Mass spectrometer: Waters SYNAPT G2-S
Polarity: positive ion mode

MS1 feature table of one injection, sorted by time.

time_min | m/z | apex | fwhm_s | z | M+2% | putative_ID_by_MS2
1.81 | 182.117 | 2.2e3 | 23 | - | - |
1.81 | 181.097 | 2.0e3 | 20 | - | - |
1.81 | 180.102 | 1.6e3 | 20 | - | - |
1.81 | 204.067 | 1.5e3 | 40 | - | - |
1.81 | 222.076 | 1.4e3 | 33 | - | - |
1.81 | 213.075 | 1.4e3 | 17 | - | - |
1.81 | 220.059 | 1.2e3 | 12 | - | - |
1.81 | 303.071 | 1.2e3 | 20 | - | - |
1.81 | 192.065 | 1.1e3 | 40 | - | - |
1.81 | 137.071 | 1.0e3 | 12 | - | - |
1.81 | 237.088 | 8.1e2 | 17 | - | - |
1.81 | 210.076 | 7.6e2 | 33 | - | - |
1.81 | 125.071 | 6.9e2 | 40 | - | - |
1.81 | 199.058 | 6.7e2 | 48 | - | - |
1.81 | 306.135 | 5.9e2 | 45 | - | - |
1.81 | 259.076 | 5.8e2 | 28 | - | - |
1.81 | 141.054 | 5.6e2 | 24 | - | - |
1.87 | 302.160 | 3.5e4 | 12 | - | - |
1.87 | 197.067 | 2.8e4 | 12 | - | - |
1.87 | 129.055 | 2.2e4 | 15 | - | - |
1.87 | 242.100 | 1.4e4 | 20 | - | - |
1.87 | 231.084 | 4.8e3 | 15 | - | - |
1.87 | 303.094 | 4.5e3 | 20 | - | - |
1.87 | 235.080 | 4.0e3 | 15 | - | - |
1.87 | 184.097 | 4.0e3 | 15 | - | - |
1.87 | 170.080 | 3.9e3 | 12 | - | - |
1.87 | 126.092 | 3.3e3 | 20 | - | - |
1.87 | 192.102 | 2.6e3 | 15 | - | - |
1.87 | 223.096 | 2.5e3 | 20 | - | - |
1.87 | 240.122 | 2.3e3 | 15 | - | - |
1.87 | 196.096 | 2.2e3 | 20 | - | - |
1.87 | 217.105 | 2.0e3 | 20 | - | - |
1.87 | 238.107 | 1.9e3 | 20 | - | - |
1.87 | 401.140 | 1.8e3 | 15 | - | - |
1.87 | 159.030 | 1.8e3 | 25 | - | - |
1.87 | 107.049 | 1.7e3 | 25 | - | - |
1.87 | 126.055 | 1.4e3 | 24 | - | - |
1.87 | 178.087 | 1.3e3 | 28 | - | - |
1.87 | 165.054 | 1.3e3 | 32 | - | - |
1.87 | 218.082 | 1.3e3 | 25 | - | - |
1.87 | 264.087 | 1.1e3 | 15 | - | - |
1.87 | 381.078 | 1.1e3 | 20 | - | - |
1.87 | 183.065 | 1.0e3 | 32 | - | - |
1.87 | 113.060 | 8.9e2 | 12 | - | - |
1.87 | 155.069 | 7.5e2 | 35 | - | - |
1.87 | 253.068 | 6.8e2 | 28 | - | - |
1.87 | 162.023 | 6.6e2 | 32 | - | - |
1.87 | 241.068 | 5.7e2 | 33 | - | - |
1.95 | 181.072 | 7.6e5 | 12 | - | - |
1.95 | 132.045 | 2.2e4 | 20 | - | - |
1.95 | 201.123 | 1.7e4 | 25 | - | - |
1.95 | 195.113 | 7.1e3 | 20 | - | - |
1.95 | 255.134 | 6.6e3 | 12 | - | - |
1.95 | 150.055 | 5.9e3 | 20 | - | - |
1.95 | 248.131 | 5.3e3 | 20 | - | - |
1.95 | 130.050 | 4.6e3 | 20 | - | - |
1.95 | 283.127 | 4.3e3 | 20 | - | - |
1.95 | 229.118 | 3.4e3 | 17 | - | - |
1.95 | 209.128 | 2.6e3 | 20 | - | - |
1.95 | 286.139 | 2.5e3 | 24 | - | - |
1.95 | 176.071 | 2.5e3 | 17 | - | - |
1.95 | 172.096 | 2.3e3 | 20 | - | - |
1.95 | 269.111 | 2.1e3 | 33 | - | - |
1.95 | 224.128 | 2.1e3 | 20 | - | - |
1.95 | 156.077 | 2.0e3 | 20 | - | - |
1.95 | 122.026 | 2.0e3 | 28 | - | - |
1.95 | 136.040 | 2.0e3 | 12 | - | - |
1.95 | 207.112 | 1.7e3 | 21 | - | - |
1.95 | 212.091 | 1.5e3 | 25 | - | - |
1.95 | 250.109 | 1.5e3 | 40 | - | - |
1.95 | 277.116 | 1.4e3 | 17 | - | - |
1.95 | 191.082 | 1.4e3 | 28 | - | - |
1.95 | 234.076 | 1.3e3 | 17 | - | - |
1.95 | 369.078 | 1.3e3 | 17 | - | - |
1.95 | 243.083 | 1.3e3 | 15 | - | - |
1.95 | 194.117 | 1.3e3 | 20 | - | - |
1.95 | 366.119 | 1.2e3 | 57 | - | - |
1.95 | 222.113 | 1.0e3 | 28 | - | - |
1.95 | 206.081 | 9.1e2 | 28 | - | - |
1.95 | 178.122 | 8.9e2 | 32 | - | - |
1.95 | 174.091 | 8.8e2 | 37 | - | - |
1.95 | 198.111 | 8.4e2 | 24 | - | - |
1.95 | 254.103 | 8.4e2 | 28 | - | - |
1.95 | 312.083 | 8.3e2 | 177 | - | - |
1.95 | 168.102 | 7.5e2 | 28 | - | - |
1.95 | 154.087 | 7.3e2 | 40 | - | - |
1.95 | 229.067 | 6.7e2 | 15 | - | - |
1.95 | 139.075 | 6.6e2 | 15 | - | - |
1.95 | 140.070 | 5.8e2 | 45 | - | - |
1.95 | 232.096 | 5.7e2 | 35 | - | - |
2.01 | 188.071 | 7.2e4 | 20 | - | - | C11H10NO2+
2.01 | 121.029 | 3.3e4 | 21 | - | - |
2.01 | 151.039 | 2.5e4 | 21 | - | - |
2.01 | 146.060 | 2.4e4 | 17 | - | - |
2.01 | 385.145 | 1.5e4 | 12 | - | - |
2.01 | 205.097 | 1.2e4 | 17 | - | - |
2.01 | 120.045 | 1.2e4 | 24 | - | - |
2.01 | 169.049 | 1.1e4 | 20 | - | - |
2.01 | 281.112 | 9.0e3 | 17 | - | - |
2.01 | 125.060 | 8.6e3 | 20 | - | - |
2.01 | 399.125 | 7.3e3 | 24 | 1 | - |
2.01 | 144.081 | 6.4e3 | 17 | - | - |
2.01 | 143.071 | 5.4e3 | 20 | - | - |
2.01 | 118.065 | 4.9e3 | 17 | - | - |
2.01 | 344.206 | 4.1e3 | 13 | - | - |
2.01 | 235.107 | 3.8e3 | 13 | - | - |
2.01 | 170.060 | 3.4e3 | 17 | - | - |
2.01 | 165.091 | 2.2e3 | 28 | - | - |
2.01 | 190.086 | 2.1e3 | 17 | - | - |
2.01 | 225.074 | 1.9e3 | 37 | - | - |
2.01 | 163.039 | 1.9e3 | 17 | - | - |
2.01 | 269.149 | 1.9e3 | 20 | - | - |
2.01 | 207.065 | 1.8e3 | 12 | - | - |
2.01 | 281.149 | 1.7e3 | 28 | - | - |
2.01 | 111.044 | 1.6e3 | 25 | - | - |
2.01 | 326.159 | 1.6e3 | 21 | - | - |
2.01 | 255.084 | 1.6e3 | 20 | - | - |
2.01 | 267.132 | 1.5e3 | 20 | - | - |
2.01 | 183.113 | 1.4e3 | 20 | - | - |
2.01 | 341.121 | 1.3e3 | 25 | - | - |
2.01 | 211.107 | 1.3e3 | 28 | - | - |
2.01 | 425.141 | 1.2e3 | 17 | - | - |
2.01 | 178.050 | 1.2e3 | 24 | - | - |
2.01 | 113.986 | 1.1e3 | 21 | - | - |
2.01 | 339.069 | 1.0e3 | 36 | - | - |
2.01 | 359.131 | 7.6e2 | 45 | - | - |
2.01 | 355.100 | 5.8e2 | 52 | - | - |
2.01 | 161.060 | 5.4e2 | 85 | - | - |
2.01 | 290.102 | 4.9e2 | 45 | - | - |
2.09 | 395.093 | 1.8e4 | 20 | - | - |
2.09 | 185.080 | 9.8e3 | 17 | - | - |
2.09 | 197.128 | 5.7e3 | 21 | - | - |
2.09 | 137.060 | 5.2e3 | 37 | - | - |
2.09 | 153.055 | 4.3e3 | 17 | - | - |
2.09 | 162.055 | 3.9e3 | 21 | - | - |
2.09 | 194.081 | 2.9e3 | 21 | - | - |
2.09 | 134.096 | 2.7e3 | 28 | - | - |
2.09 | 208.097 | 2.6e3 | 25 | - | - |
2.09 | 151.075 | 2.5e3 | 25 | - | - |
2.09 | 210.112 | 2.0e3 | 32 | - | - |
2.09 | 195.064 | 2.0e3 | 53 | - | - |
2.09 | 254.100 | 1.8e3 | 25 | - | - |
2.09 | 214.107 | 1.6e3 | 28 | - | - |
2.09 | 236.092 | 1.6e3 | 28 | - | - |
2.09 | 193.049 | 1.5e3 | 17 | - | - |
2.09 | 158.082 | 1.3e3 | 24 | - | - |
2.09 | 229.104 | 1.1e3 | 45 | - | - |
2.09 | 211.057 | 8.4e2 | 28 | - | - |
2.09 | 245.077 | 8.2e2 | 28 | - | - |
2.09 | 440.155 | 7.7e2 | 32 | - | - |
2.09 | 114.092 | 6.8e2 | 48 | - | - |
2.09 | 130.086 | 5.9e2 | 37 | - | - |
2.09 | 226.152 | 3.9e2 | 140 | - | - |
2.14 | 138.066 | 1.8e4 | 28 | - | - |
2.14 | 383.130 | 9.2e3 | 17 | 1 | - |
2.14 | 185.117 | 5.6e3 | 37 | - | - |
2.14 | 179.070 | 5.3e3 | 24 | - | - |
2.14 | 109.065 | 3.7e3 | 17 | - | - |
2.14 | 167.107 | 2.9e3 | 17 | - | - |
2.14 | 241.106 | 1.7e3 | 40 | - | - |
2.14 | 207.101 | 1.5e3 | 20 | - | - |
2.14 | 167.070 | 1.4e3 | 25 | - | - |
2.14 | 149.096 | 1.3e3 | 15 | - | - |
2.14 | 121.065 | 1.0e3 | 48 | - | - |
2.14 | 145.102 | 8.2e2 | 48 | - | - |
2.14 | 122.060 | 7.6e2 | 76 | - | - |
2.14 | 153.091 | 7.6e2 | 37 | - | - |
2.14 | 123.081 | 7.5e2 | 48 | - | - |
2.14 | 170.096 | 6.5e2 | 148 | - | - |
2.14 | 135.081 | 5.8e2 | 48 | - | - |
2.22 | 340.174 | 5.1e3 | 12 | - | - |
2.22 | 342.190 | 4.9e3 | 20 | - | - |
2.22 | 127.039 | 4.6e3 | 20 | - | - |
2.22 | 263.102 | 4.5e3 | 20 | - | - |
2.22 | 197.080 | 4.2e3 | 32 | - | - |
2.22 | 223.132 | 3.0e3 | 23 | - | - |
2.22 | 149.060 | 3.0e3 | 25 | - | - |
2.22 | 245.092 | 3.0e3 | 20 | - | - |
2.22 | 219.062 | 2.7e3 | 20 | - | - |
2.22 | 209.080 | 2.6e3 | 20 | - | - |
2.22 | 407.093 | 1.7e3 | 25 | - | - |
2.22 | 225.123 | 1.7e3 | 32 | - | - |
2.22 | 393.077 | 1.7e3 | 33 | - | - |
2.22 | 181.085 | 1.7e3 | 53 | - | - |
2.22 | 217.097 | 1.5e3 | 28 | - | - |
2.22 | 205.123 | 1.2e3 | 37 | - | - |
2.22 | 183.101 | 9.2e2 | 48 | - | - |
2.22 | 343.138 | 8.8e2 | 28 | - | - |
2.22 | 161.096 | 7.6e2 | 37 | - | - |
2.28 | 130.050 | 4.9e5 | 12 | 1 | - |
2.28 | 265.117 | 4.4e5 | 17 | - | - |
2.28 | 248.091 | 1.1e5 | 17 | - | - | C13H14NO4+
2.28 | 129.066 | 6.4e4 | 17 | - | - |
2.28 | 247.107 | 5.9e4 | 12 | - | - |
2.28 | 136.076 | 5.1e4 | 12 | - | - |
2.28 | 219.112 | 1.8e4 | 12 | - | - |
2.28 | 243.133 | 1.3e4 | 17 | - | - |
2.28 | 220.096 | 1.0e4 | 17 | - | - |
2.28 | 263.138 | 5.4e3 | 15 | - | - |
2.28 | 226.107 | 2.4e3 | 25 | - | - |
